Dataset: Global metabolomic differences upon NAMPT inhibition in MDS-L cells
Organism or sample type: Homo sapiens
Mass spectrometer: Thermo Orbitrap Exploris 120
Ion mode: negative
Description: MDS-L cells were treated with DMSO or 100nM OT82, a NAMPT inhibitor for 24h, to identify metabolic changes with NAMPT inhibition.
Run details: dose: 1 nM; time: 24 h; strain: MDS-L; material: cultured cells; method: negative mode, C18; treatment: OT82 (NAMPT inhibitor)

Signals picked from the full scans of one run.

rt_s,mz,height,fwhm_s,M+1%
225,883.534,2.4e5,2,53
225,210.038,2.3e5,1,-
225,187.061,2.2e5,4,-
225,185.043,2.1e5,2,-
225,273.134,1.9e5,3,-
225,189.077,1.7e5,3,-
225,788.545,1.7e5,3,43
225,161.936,1.7e5,2,-
225,116.035,1.4e5,2,-
225,217.108,1.4e5,3,-
225,459.045,1.3e5,2,-
225,760.513,1.3e5,2,35
225,271.119,1.2e5,3,-
225,199.098,1.1e5,4,-
225,701.594,1.1e5,2,45
225,315.145,1.1e5,3,-
225,401.130,1.1e5,2,-
225,876.506,1.0e5,2,49
225,240.077,1.0e5,18,-
225,836.543,1.0e5,2,47
225,289.129,1.0e5,3,-
225,306.201,1.0e5,4,-
225,303.109,9.6e4,4,-
225,222.125,9.5e4,5,-
225,170.046,9.4e4,1,-
225,317.161,9.4e4,3,-
225,807.502,9.3e4,2,72
225,232.925,9.2e4,2,-
225,331.013,9.1e4,3,-
225,810.529,9.1e4,2,-
225,185.994,8.9e4,1,-
225,889.581,8.9e4,2,-
225,617.482,8.6e4,3,-
225,383.317,8.6e4,2,-
225,299.150,8.2e4,2,-
225,275.114,7.9e4,5,-
225,241.217,7.9e4,3,-
225,433.335,7.8e4,1,-
225,812.545,7.4e4,3,70
225,367.358,7.2e4,2,-
225,285.134,6.9e4,4,-
225,156.001,6.5e4,7,-
225,145.014,6.4e4,2,-
225,245.139,6.3e4,5,-
225,315.181,6.3e4,5,-
225,411.170,6.0e4,2,-
225,786.529,5.9e4,2,-
225,470.152,5.8e4,1,-
225,387.114,5.8e4,2,-
225,333.119,5.8e4,1,-
225,850.490,5.4e4,3,78
225,269.103,5.4e4,4,-
225,213.113,5.4e4,5,-
225,122.025,5.1e4,2,-
225,361.150,5.1e4,2,-
225,241.145,4.7e4,2,-
225,142.925,4.5e4,1,-
225,197.082,4.3e4,4,-
226,500.278,2.7e5,2,26
226,137.036,1.8e5,4,-
226,238.913,1.5e5,1,-
226,341.109,1.5e5,2,-
226,155.874,1.4e5,4,-
226,229.108,1.3e5,4,-
226,243.124,1.3e5,3,-
226,750.545,1.2e5,3,52
226,377.086,8.9e4,1,-
226,453.271,7.8e4,3,-
226,687.578,7.7e4,2,-
226,287.150,6.9e4,4,-
226,130.957,6.2e4,4,-
226,838.560,5.8e4,3,-
226,242.958,4.5e4,2,-
226,167.837,2.5e5,1,-
226,169.834,2.3e5,1,-
226,185.082,1.6e5,4,-
226,720.497,1.4e5,3,42
226,764.523,1.2e5,3,57
226,746.513,1.1e5,2,-
226,738.508,1.1e5,3,50
226,716.524,1.1e5,4,65
226,171.832,1.0e5,1,-
226,241.075,7.6e4,15,-
226,794.547,6.8e4,2,-
226,167.033,4.7e4,3,-
226,868.607,1.0e5,3,-
226,854.591,5.1e4,2,-
226,830.592,5.0e4,2,-
227,173.082,4.0e5,2,-
227,187.098,4.0e5,3,10
227,816.576,1.3e5,3,44
227,75.009,1.3e5,4,-
227,844.608,1.0e5,2,44
227,850.560,5.3e4,3,-
227,842.590,4.4e4,2,-
227,775.561,4.1e4,2,-
227,804.576,2.6e5,3,52
227,790.561,1.9e5,3,62
227,778.560,1.8e5,3,54
227,464.375,1.3e5,2,-
227,208.935,1.0e5,1,-
227,764.545,9.7e4,3,47
227,865.577,9.6e4,3,-
227,840.576,8.7e4,2,-
227,761.581,8.6e4,3,48
227,776.544,8.3e4,3,-
227,814.560,7.3e4,3,49
227,801.576,4.8e4,3,-
227,210.931,4.5e4,3,-
227,83.050,4.1e4,5,-
227,802.598,4.0e4,4,-
227,478.390,3.2e5,2,31
227,146.966,2.7e5,2,-
227,426.314,1.4e5,2,-
227,201.113,1.4e5,3,-
227,164.929,1.1e5,2,-
227,412.299,8.7e4,2,-
227,131.071,7.4e4,4,-
227,871.690,6.0e4,3,64
227,112.923,5.8e4,2,-
227,428.311,4.7e4,2,-
227,194.989,4.3e4,2,-
227,508.274,3.8e4,1,-
227,66.018,3.8e4,5,-
227,262.976,3.7e4,1,-
227,582.378,3.5e4,2,-
227,747.566,3.2e4,1,-
227,85.004,2.9e4,2,-
227,373.187,2.8e4,1,-
227,180.957,3.6e5,2,-
227,174.002,2.5e5,1,-
227,223.020,1.9e5,2,-
227,201.026,1.9e5,1,-
227,419.328,1.8e5,2,24
227,156.912,1.7e5,2,-
227,171.028,1.7e5,2,-
227,188.018,1.6e5,1,-
227,287.994,1.4e5,1,-
227,291.007,1.4e5,2,-
227,305.023,1.3e5,1,-
227,209.004,1.3e5,2,-
227,98.907,1.3e5,2,-
227,138.860,9.6e4,2,-
227,177.968,9.0e4,1,-
227,472.339,9.0e4,2,-
227,157.012,8.9e4,1,-
227,373.010,8.6e4,1,-
227,220.960,8.4e4,1,-
227,215.053,8.3e4,2,-
227,230.028,8.3e4,1,-
227,358.995,7.8e4,1,-
227,215.129,7.8e4,2,-
227,217.960,7.8e4,1,-
227,122.951,6.6e4,1,-
227,271.940,6.1e4,2,-
227,238.969,6.0e4,1,-
227,142.975,5.8e4,3,-
227,100.905,5.6e4,1,-
227,227.054,5.4e4,1,-
227,348.998,5.3e4,1,-
227,159.103,5.3e4,4,-
227,129.976,5.3e4,1,-
227,138.965,5.0e4,1,-
227,187.010,5.0e4,1,-
227,306.077,4.9e4,2,-
227,273.979,4.3e4,1,-
227,482.254,4.0e4,2,-
227,148.907,3.3e4,2,-
228,249.841,3.9e5,1,-
228,269.889,2.8e5,1,-
228,271.888,2.7e5,1,-
228,227.794,2.7e5,1,-
228,156.991,2.5e5,2,-
228,187.839,2.1e5,1,-
228,189.838,1.9e5,1,-
228,182.955,1.7e5,2,-
228,149.061,1.5e5,4,-
228,157.087,1.4e5,5,-
228,173.118,1.1e5,2,-
228,136.967,1.1e5,2,-
228,347.003,1.0e5,2,-
228,211.884,7.2e4,1,-
228,213.882,6.6e4,1,-
228,343.995,5.4e4,2,-
228,183.103,5.3e4,2,-
228,100.904,5.1e4,1,-
228,180.067,3.8e4,2,-
228,238.877,3.9e5,1,-
228,125.899,3.5e5,3,-
228,242.176,3.5e5,2,-
228,149.945,3.4e5,2,-
228,216.830,3.2e5,1,-
228,103.957,2.3e5,2,-
228,272.883,2.2e5,1,-
228,274.879,2.1e5,2,-
228,185.118,2.0e5,1,-
228,89.941,1.9e5,2,-
228,265.148,1.9e5,2,-
228,197.901,1.4e5,2,-
228,312.731,1.3e5,1,-
228,243.160,1.3e5,1,-
228,105.955,1.2e5,2,-
228,336.776,1.2e5,1,-
228,119.035,1.1e5,12,-
228,240.876,9.3e4,1,-
228,297.153,8.8e4,2,-
228,229.145,8.8e4,5,-
228,227.129,8.4e4,2,-
228,187.134,8.0e4,2,-
228,514.673,6.8e4,1,-
228,146.908,6.3e4,3,-
228,218.828,5.3e4,1,-
228,311.169,3.0e5,1,22
228,277.874,2.6e5,1,-
228,162.931,2.4e5,1,-
228,127.897,2.4e5,2,-
228,118.927,2.0e5,24,-
228,174.954,1.2e5,3,-
228,278.870,1.1e5,1,-
228,180.941,1.1e5,1,-
228,354.852,1.0e5,1,-
228,163.941,8.6e4,2,-
228,199.134,8.4e4,1,-
228,91.939,7.4e4,2,-
228,215.165,6.7e4,2,-
228,309.174,6.6e4,1,-
228,237.916,6.1e4,1,-
228,252.874,5.7e4,2,-
228,241.144,5.0e4,1,-
228,180.872,4.9e4,1,-
228,254.872,4.9e4,1,-
228,88.040,4.7e4,4,-
228,211.134,4.0e4,1,-
228,98.972,3.5e5,2,-
228,213.150,3.2e5,1,-
228,176.949,2.4e5,2,-
228,238.913,2.0e5,1,-
228,172.958,2.0e5,19,-
228,325.184,1.8e5,2,22
228,122.970,1.5e5,1,-
228,429.333,1.4e5,2,-
228,203.869,1.3e5,2,-
228,205.867,1.3e5,2,-
228,103.004,1.2e5,4,-
228,236.916,9.6e4,2,-
228,165.019,9.4e4,11,-
228,178.945,9.1e4,2,-
228,285.207,8.3e4,1,-
228,352.856,7.8e4,1,-
228,154.947,7.8e4,6,-
228,290.903,7.7e4,1,-
228,219.864,5.5e4,3,-
228,158.993,4.5e4,3,-
228,271.192,4.2e4,2,-
228,299.186,4.2e4,2,-
228,189.041,4.1e4,6,-
228,142.979,4.0e4,2,-
228,165.940,3.9e4,2,-
228,129.092,3.0e4,6,-
229,96.976,2.1e5,2,-
229,156.997,1.4e5,2,-
229,130.087,7.2e4,5,-
229,346.056,7.2e4,5,-
229,143.108,6.9e4,4,-
229,283.192,4.4e4,1,-
229,229.181,4.0e4,2,-
229,146.926,9.2e4,2,-
229,313.239,8.0e4,2,-
229,204.904,6.6e4,3,-
229,299.044,6.2e4,11,-
229,202.987,5.6e4,2,-
229,200.945,4.9e4,2,-
229,311.223,4.0e4,2,-
229,300.103,2.9e4,11,-
229,157.123,3.2e5,2,-
229,132.929,2.9e5,4,-
229,217.003,2.1e5,3,-
229,327.254,8.8e4,1,-
229,931.707,7.7e4,1,-
229,243.197,6.7e4,1,-
229,882.672,6.1e4,2,-
229,241.181,5.6e4,1,-
229,147.030,5.2e4,17,-
229,148.924,4.3e4,2,-
229,116.934,2.9e5,5,-
229,88.988,9.1e4,15,-
229,452.338,5.1e4,4,-
229,339.200,4.1e4,2,-
229,329.233,3.4e4,3,-
229,315.254,3.1e4,1,-
229,247.119,2.9e4,5,-
230,171.139,3.7e5,1,-
230,162.893,3.6e5,5,-
230,255.197,1.4e5,1,-
230,164.896,1.4e5,5,-
230,242.873,9.2e4,6,-
230,239.871,8.3e4,6,-
230,426.022,4.0e4,5,-
230,205.072,3.9e4,5,-
230,355.285,3.0e4,1,-
230,240.871,2.5e5,7,-
230,160.893,2.1e5,5,-
230,159.894,2.1e5,5,-
230,156.895,1.9e5,4,-
230,237.871,1.6e5,6,-
230,238.870,1.5e5,5,-
230,158.893,1.4e5,4,-
230,340.796,1.3e5,18,17
230,161.894,1.3e5,5,-
230,338.795,1.0e5,18,-
230,236.870,8.8e4,8,-
230,369.301,5.6e4,2,-
230,202.903,4.1e4,2,-
230,585.365,4.0e4,1,-
230,136.991,3.0e4,10,-
230,234.872,1.6e5,5,-
230,271.228,1.4e5,3,24
230,336.796,6.6e4,8,-
230,339.796,6.6e4,17,-
231,269.212,1.7e5,3,16
231,383.317,4.4e4,2,-
231,337.797,9.5e4,18,-
231,185.155,7.4e4,2,-
231,200.893,3.1e4,4,-
231,178.973,1.7e5,19,-
231,258.913,3.3e4,17,-
231,613.396,2.9e4,1,-
231,380.935,2.9e4,9,-
232,78.959,3.1e5,8,-
232,282.958,1.0e5,11,-
232,318.891,4.0e4,19,-
232,173.009,3.3e4,14,-
232,334.798,7.9e4,18,-
232,244.095,3.9e4,2,-
232,401.302,4.0e4,5,-
232,411.348,3.7e4,1,-
232,378.241,3.3e4,2,-
232,199.170,1.2e5,2,-
233,135.895,1.6e5,14,-
233,260.976,8.7e4,11,-
233,132.900,6.9e4,13,-
233,364.961,4.4e4,8,-
233,320.914,3.7e4,14,-
233,260.892,3.7e4,13,-
233,304.940,2.8e4,11,-
233,99.006,1.8e5,15,-
233,174.947,1.4e5,8,-
233,176.895,8.1e4,13,-
233,227.202,6.6e4,17,-
233,297.244,6.4e4,7,-
233,164.957,4.0e4,12,-
233,216.928,1.4e5,15,-
233,339.003,5.6e4,11,-
233,342.895,3.8e4,9,-
233,434.864,2.9e4,10,-
234,114.936,3.6e5,6,-
234,176.936,7.8e4,17,-
234,137.892,5.0e4,13,-
234,299.259,4.3e4,6,-
234,316.854,9.2e4,16,-
234,198.918,6.9e4,14,-
234,213.186,4.8e4,6,-
234,192.911,2.2e5,11,-
234,143.916,4.0e4,6,-
234,253.217,3.0e4,9,-
234,314.905,6.3e4,14,-
235,274.887,3.7e4,14,-
235,118.952,3.2e4,18,-
235,177.903,3.1e4,11,-
235,336.887,7.3e4,14,-
235,456.846,4.1e4,8,-
235,196.910,6.6e4,19,-
235,358.869,3.8e4,11,-
236,154.928,5.3e4,19,-
236,136.962,3.5e4,19,-
236,436.813,3.4e4,14,-
236,350.860,3.7e4,11,-
236,191.020,3.6e4,19,-
237,273.883,8.5e4,13,-
237,298.932,7.1e4,13,-
237,161.100,6.5e4,16,-
237,338.836,4.8e4,15,-
237,194.946,7.2e4,15,-
237,200.955,4.6e4,28,-
237,340.872,3.0e4,22,-
238,274.872,4.6e4,11,-
238,295.831,1.8e5,11,8
238,106.041,1.2e5,1,-
238,218.852,6.1e4,12,-
238,161.914,3.6e4,20,-
238,96.960,2.2e5,12,-
238,292.837,7.7e4,11,-
239,78.959,2.7e5,3,-
239,197.895,6.0e4,16,-
239,318.802,5.6e4,19,-
239,214.859,1.1e5,15,-
239,316.890,9.0e4,21,28
239,356.846,4.6e4,16,-
240,217.854,2.5e5,15,-
240,236.887,1.2e5,22,-
